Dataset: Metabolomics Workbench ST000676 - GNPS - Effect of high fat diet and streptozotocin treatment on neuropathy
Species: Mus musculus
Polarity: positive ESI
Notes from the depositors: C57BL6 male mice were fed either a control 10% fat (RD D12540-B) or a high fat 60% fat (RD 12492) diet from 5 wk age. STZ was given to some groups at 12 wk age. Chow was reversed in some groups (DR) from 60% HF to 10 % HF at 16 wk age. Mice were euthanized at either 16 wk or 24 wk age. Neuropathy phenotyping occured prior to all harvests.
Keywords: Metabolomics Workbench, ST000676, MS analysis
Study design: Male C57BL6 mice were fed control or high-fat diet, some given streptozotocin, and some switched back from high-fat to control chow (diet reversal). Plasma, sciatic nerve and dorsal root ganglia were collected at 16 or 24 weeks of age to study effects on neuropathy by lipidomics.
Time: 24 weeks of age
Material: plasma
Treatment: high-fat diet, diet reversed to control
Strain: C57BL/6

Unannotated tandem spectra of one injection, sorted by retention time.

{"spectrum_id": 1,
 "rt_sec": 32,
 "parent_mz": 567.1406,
 "mass_to_charge": [94.928, 114.892, 136.977, 162.958, 176.876, 180.966, 192.966, 226.990, 303.054, 319.088, 319.102, 319.123, 341.014, 341.071, 341.090, 341.156, 343.026, 425.138, 437.186, 453.167, 454.172, 455.173, 463.091, 469.166, 505.089, 507.063, 507.127, 509.094],
 "y": [2, 9, 22, 3, 2, 13, 4, 2, 9, 2, 7, 3, 10, 5, 3, 3, 3, 40, 5, 12, 10, 33, 100, 25, 8, 3, 10, 2]}

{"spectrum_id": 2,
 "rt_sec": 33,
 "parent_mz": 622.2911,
 "mass_to_charge": [104.106, 184.078, 208.137, 219.174, 226.015, 267.122, 352.133, 383.222, 387.159, 387.178, 395.149, 409.150, 409.173, 409.295, 425.137, 437.192, 439.241, 453.176, 467.998, 533.078, 540.172, 562.143, 562.230, 563.225, 603.930, 605.232, 605.309, 622.295],
 "y": [2, 1, 1, 15, 1, 1, 1, 1, 1, 2, 1, 3, 1, 1, 3, 6, 5, 9, 1, 1, 1, 3, 1, 29, 1, 4, 1, 100]}

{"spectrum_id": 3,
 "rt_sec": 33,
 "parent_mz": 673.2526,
 "mass_to_charge": [259.203, 409.164, 425.137, 437.195, 447.119, 453.174, 455.172, 673.249],
 "y": [2, 19, 100, 12, 6, 8, 4, 20]}

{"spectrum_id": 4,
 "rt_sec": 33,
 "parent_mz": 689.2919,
 "mass_to_charge": [409.162, 410.159, 411.165, 425.137, 437.191, 438.187, 453.172, 463.196, 689.297],
 "y": [23, 3, 4, 100, 26, 3, 14, 2, 9]}

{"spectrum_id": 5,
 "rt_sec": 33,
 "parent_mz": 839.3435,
 "mass_to_charge": [425.137, 453.168, 839.342],
 "y": [61, 100, 12]}

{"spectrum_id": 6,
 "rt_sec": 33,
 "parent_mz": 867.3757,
 "mass_to_charge": [451.731, 453.168, 454.060, 454.398, 454.726, 454.885, 455.067, 867.374],
 "y": [4, 100, 7, 10, 8, 8, 3, 14]}

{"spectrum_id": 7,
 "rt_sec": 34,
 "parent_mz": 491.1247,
 "mass_to_charge": [119.082, 136.937, 162.953, 164.036, 174.955, 220.915, 265.116, 267.016, 357.051, 387.042, 393.150, 409.165, 409.201, 416.208, 429.033, 431.152, 453.157, 474.205, 489.567, 491.128],
 "y": [4, 3, 4, 2, 2, 2, 3, 3, 12, 2, 6, 76, 4, 2, 2, 2, 2, 2, 3, 100]}

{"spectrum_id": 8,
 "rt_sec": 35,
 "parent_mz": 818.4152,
 "mass_to_charge": [119.085, 135.080, 267.124, 281.139, 387.181, 404.208, 415.213, 432.239, 818.416],
 "y": [10, 2, 2, 6, 30, 19, 100, 53, 29]}

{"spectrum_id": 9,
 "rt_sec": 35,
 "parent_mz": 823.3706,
 "mass_to_charge": [409.163, 437.195, 823.372],
 "y": [28, 100, 32]}

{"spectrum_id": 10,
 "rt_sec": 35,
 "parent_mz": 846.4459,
 "mass_to_charge": [119.085, 135.080, 281.139, 295.118, 397.203, 413.896, 415.212, 432.239, 846.445],
 "y": [13, 6, 13, 5, 5, 2, 100, 54, 18]}

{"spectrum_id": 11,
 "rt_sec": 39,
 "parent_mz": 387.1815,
 "mass_to_charge": [79.055, 105.070, 121.065, 133.066, 173.129, 175.015, 201.126, 219.137, 231.077, 267.121, 275.066, 281.101, 331.131, 369.168],
 "y": [2, 62, 11, 4, 2, 32, 2, 3, 5, 5, 9, 3, 100, 2]}

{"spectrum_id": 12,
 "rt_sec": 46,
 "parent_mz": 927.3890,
 "mass_to_charge": [453.161, 513.120, 513.180, 867.362, 927.385],
 "y": [16, 4, 100, 53, 64]}

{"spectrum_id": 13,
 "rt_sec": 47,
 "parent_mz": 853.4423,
 "mass_to_charge": [437.194, 438.199, 439.202],
 "y": [73, 100, 73]}

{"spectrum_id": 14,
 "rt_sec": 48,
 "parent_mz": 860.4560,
 "mass_to_charge": [119.085, 133.101, 295.153, 415.212, 429.229, 432.238, 446.254, 474.272],
 "y": [6, 3, 3, 22, 100, 10, 74, 2]}

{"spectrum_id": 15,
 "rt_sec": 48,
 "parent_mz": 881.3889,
 "mass_to_charge": [453.167, 467.185, 881.393],
 "y": [20, 100, 23]}

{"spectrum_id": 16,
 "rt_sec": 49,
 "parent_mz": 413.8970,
 "mass_to_charge": [107.085, 119.085, 129.054, 133.064, 135.079, 159.116, 199.110, 207.101, 217.123, 247.131, 263.128, 280.125, 397.199],
 "y": [5, 69, 4, 11, 17, 2, 3, 5, 3, 4, 27, 3, 100]}

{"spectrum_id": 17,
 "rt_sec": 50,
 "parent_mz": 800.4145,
 "mass_to_charge": [119.085, 135.080, 281.139, 313.120, 369.182, 386.209, 415.212, 432.240, 800.415],
 "y": [9, 2, 5, 9, 55, 27, 100, 24, 29]}

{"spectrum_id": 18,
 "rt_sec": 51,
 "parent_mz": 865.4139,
 "mass_to_charge": [437.194, 451.150, 451.209, 453.168, 865.411],
 "y": [24, 12, 100, 27, 48]}

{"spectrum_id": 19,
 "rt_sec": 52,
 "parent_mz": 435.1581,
 "mass_to_charge": [119.085, 120.089, 121.091, 135.081, 136.083, 137.086, 282.142, 283.143, 284.148, 417.219, 418.222, 435.161],
 "y": [12, 10, 3, 4, 4, 2, 1, 2, 2, 4, 53, 100]}

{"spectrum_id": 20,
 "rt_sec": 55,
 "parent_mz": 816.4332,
 "mass_to_charge": [119.086, 133.065, 251.128, 281.140, 367.193, 385.199, 402.229, 415.213, 432.239, 816.429],
 "y": [8, 8, 38, 7, 2, 38, 24, 100, 30, 33]}

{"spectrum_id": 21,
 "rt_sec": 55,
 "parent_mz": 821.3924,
 "mass_to_charge": [407.183, 437.195, 453.170, 821.391],
 "y": [64, 100, 18, 41]}

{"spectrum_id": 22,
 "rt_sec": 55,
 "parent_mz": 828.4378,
 "mass_to_charge": [119.086, 247.132, 263.129, 397.201, 414.228, 415.212, 432.238, 437.197, 438.193, 828.432],
 "y": [12, 2, 16, 97, 100, 29, 13, 2, 3, 41]}

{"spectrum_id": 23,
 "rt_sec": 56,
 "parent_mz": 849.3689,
 "mass_to_charge": [415.214, 416.217, 417.218, 418.222, 433.240, 434.243, 435.160, 435.241, 437.193, 453.169, 849.376],
 "y": [6, 10, 10, 6, 3, 3, 100, 2, 31, 14, 36]}

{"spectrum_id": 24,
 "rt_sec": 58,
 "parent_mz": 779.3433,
 "mass_to_charge": [365.137, 437.195, 779.343],
 "y": [74, 100, 36]}

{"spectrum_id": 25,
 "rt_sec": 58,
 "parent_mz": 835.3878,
 "mass_to_charge": [407.188, 419.188, 420.189, 421.199, 437.195, 438.198, 439.208, 451.213, 453.173, 835.392],
 "y": [3, 4, 6, 81, 100, 3, 2, 4, 6, 91]}

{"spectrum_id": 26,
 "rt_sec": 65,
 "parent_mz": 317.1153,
 "mass_to_charge": [57.072, 67.059, 71.085, 81.069, 109.097, 110.104, 122.103, 134.104, 142.130, 151.109, 180.145, 181.165, 194.165, 246.231, 254.255, 256.966, 264.243, 281.245, 282.250, 299.261, 300.264, 317.115],
 "y": [3, 2, 2, 2, 2, 2, 2, 2, 2, 2, 2, 2, 2, 8, 5, 6, 12, 10, 76, 7, 43, 100]}

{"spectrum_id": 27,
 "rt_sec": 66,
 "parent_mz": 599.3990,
 "mass_to_charge": [143.117, 231.256, 301.143, 321.240, 436.186, 437.207, 457.236, 458.237, 478.170, 482.239, 517.309, 539.303, 541.315, 582.285],
 "y": [2, 2, 37, 100, 3, 4, 3, 7, 3, 5, 11, 2, 5, 4]}

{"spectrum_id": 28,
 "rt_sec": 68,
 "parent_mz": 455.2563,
 "mass_to_charge": [59.062, 263.124, 414.269, 455.253],
 "y": [38, 1, 1, 100]}

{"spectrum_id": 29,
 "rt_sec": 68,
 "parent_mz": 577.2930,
 "mass_to_charge": [59.063, 104.107, 184.072, 501.306, 501.324, 518.327, 519.327, 577.291],
 "y": [3, 3, 12, 2, 4, 11, 100, 51]}

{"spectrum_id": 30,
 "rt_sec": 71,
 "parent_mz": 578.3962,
 "mass_to_charge": [184.073, 502.330, 520.341, 566.323, 578.393],
 "y": [36, 4, 100, 3, 17]}

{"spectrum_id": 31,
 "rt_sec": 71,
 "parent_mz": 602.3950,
 "mass_to_charge": [184.073, 526.329, 544.341, 602.392],
 "y": [24, 5, 100, 18]}

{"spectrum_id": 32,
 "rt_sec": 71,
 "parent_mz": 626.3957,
 "mass_to_charge": [184.073, 550.329, 568.341, 626.394],
 "y": [15, 6, 100, 14]}

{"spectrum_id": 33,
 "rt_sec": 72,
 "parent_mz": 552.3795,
 "mass_to_charge": [104.107, 184.073, 476.315, 494.326, 552.374],
 "y": [3, 11, 6, 100, 14]}

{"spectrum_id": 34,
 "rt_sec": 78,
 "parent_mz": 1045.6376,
 "mass_to_charge": [184.072, 502.330, 520.341, 544.341, 568.342, 1045.633],
 "y": [3, 2, 100, 37, 5, 78]}

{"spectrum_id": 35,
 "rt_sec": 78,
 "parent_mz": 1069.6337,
 "mass_to_charge": [184.073, 526.338, 543.328, 544.341, 568.342, 1069.636],
 "y": [2, 3, 2, 100, 44, 91]}

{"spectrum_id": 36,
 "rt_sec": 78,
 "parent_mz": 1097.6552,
 "mass_to_charge": [520.342, 542.319, 544.339, 566.321, 568.341, 572.353, 590.321, 1039.676, 1061.659, 1085.664, 1085.713, 1097.642],
 "y": [9, 11, 7, 11, 6, 2, 7, 100, 7, 21, 2, 84]}

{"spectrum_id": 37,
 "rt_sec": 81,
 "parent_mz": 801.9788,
 "mass_to_charge": [104.108, 184.073, 483.248, 520.341, 542.324, 544.342, 551.319, 558.304, 566.335, 568.334, 801.972],
 "y": [3, 4, 20, 42, 100, 16, 3, 2, 3, 2, 57]}

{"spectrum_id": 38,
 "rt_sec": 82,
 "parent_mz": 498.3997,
 "mass_to_charge": [86.094, 89.059, 124.999, 133.087, 177.110, 184.072, 185.076, 186.077, 239.151, 327.202, 480.341, 481.374, 498.402],
 "y": [2, 6, 4, 15, 5, 89, 42, 37, 2, 55, 10, 22, 100]}

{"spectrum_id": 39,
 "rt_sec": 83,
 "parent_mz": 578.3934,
 "mass_to_charge": [104.107, 184.073, 502.331, 520.341, 578.396],
 "y": [2, 11, 7, 100, 13]}

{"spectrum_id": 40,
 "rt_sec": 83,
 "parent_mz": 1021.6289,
 "mass_to_charge": [496.336, 502.329, 520.341, 544.340, 1021.630],
 "y": [7, 2, 100, 13, 61]}

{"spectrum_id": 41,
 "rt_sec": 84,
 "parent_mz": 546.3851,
 "mass_to_charge": [86.097, 104.107, 124.999, 184.073, 185.076, 186.078, 528.342, 544.616],
 "y": [2, 5, 4, 100, 8, 5, 24, 3]}

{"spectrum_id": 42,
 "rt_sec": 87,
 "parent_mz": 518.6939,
 "mass_to_charge": [86.097, 146.981, 313.274, 459.250, 460.251, 516.680],
 "y": [3, 23, 36, 100, 2, 2]}

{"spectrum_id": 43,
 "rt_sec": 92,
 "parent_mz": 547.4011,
 "mass_to_charge": [86.098, 104.108, 105.111, 125.001, 184.074, 185.077, 258.112, 364.291, 529.350, 545.620],
 "y": [3, 14, 4, 4, 100, 28, 2, 2, 44, 4]}

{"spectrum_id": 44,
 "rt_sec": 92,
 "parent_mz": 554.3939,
 "mass_to_charge": [104.107, 184.073, 478.330, 496.340, 554.394],
 "y": [3, 17, 8, 100, 14]}

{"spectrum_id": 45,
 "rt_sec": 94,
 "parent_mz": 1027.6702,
 "mass_to_charge": [104.107, 184.075, 459.244, 496.341, 497.340, 518.322, 519.325, 520.331, 544.336, 546.354, 568.344, 779.994, 991.675, 992.640, 992.677, 1013.657, 1014.665, 1015.669, 1016.681, 1024.375, 1027.664],
 "y": [1, 1, 2, 9, 1, 8, 2, 1, 1, 3, 2, 1, 26, 1, 2, 27, 7, 4, 1, 1, 100]}

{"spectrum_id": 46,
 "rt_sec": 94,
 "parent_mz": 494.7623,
 "mass_to_charge": [104.108, 184.071, 435.186, 476.329, 477.201, 477.381, 478.218, 478.330],
 "y": [19, 100, 24, 49, 41, 33, 8, 91]}

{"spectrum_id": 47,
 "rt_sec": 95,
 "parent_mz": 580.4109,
 "mass_to_charge": [184.073, 504.346, 522.355],
 "y": [38, 3, 100]}

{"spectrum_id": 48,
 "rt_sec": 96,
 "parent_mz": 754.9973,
 "mass_to_charge": [184.071, 459.252, 478.334, 496.340, 518.324, 519.328, 754.997],
 "y": [5, 16, 4, 74, 100, 2, 15]}

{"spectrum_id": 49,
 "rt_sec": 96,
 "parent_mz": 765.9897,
 "mass_to_charge": [459.243, 518.323, 519.329, 765.993],
 "y": [23, 100, 2, 24]}

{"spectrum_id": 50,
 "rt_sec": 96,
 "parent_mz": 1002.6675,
 "mass_to_charge": [496.342, 497.346, 518.325, 991.678, 992.684, 1002.661],
 "y": [15, 1, 9, 67, 6, 100]}

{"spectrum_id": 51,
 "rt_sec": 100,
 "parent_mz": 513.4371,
 "mass_to_charge": [89.060, 90.064, 133.086, 134.090, 177.111, 178.115, 221.139, 222.141, 239.147, 240.157, 283.176, 284.180, 327.201, 328.205, 496.394],
 "y": [16, 4, 34, 10, 12, 6, 5, 2, 3, 3, 3, 2, 90, 100, 37]}
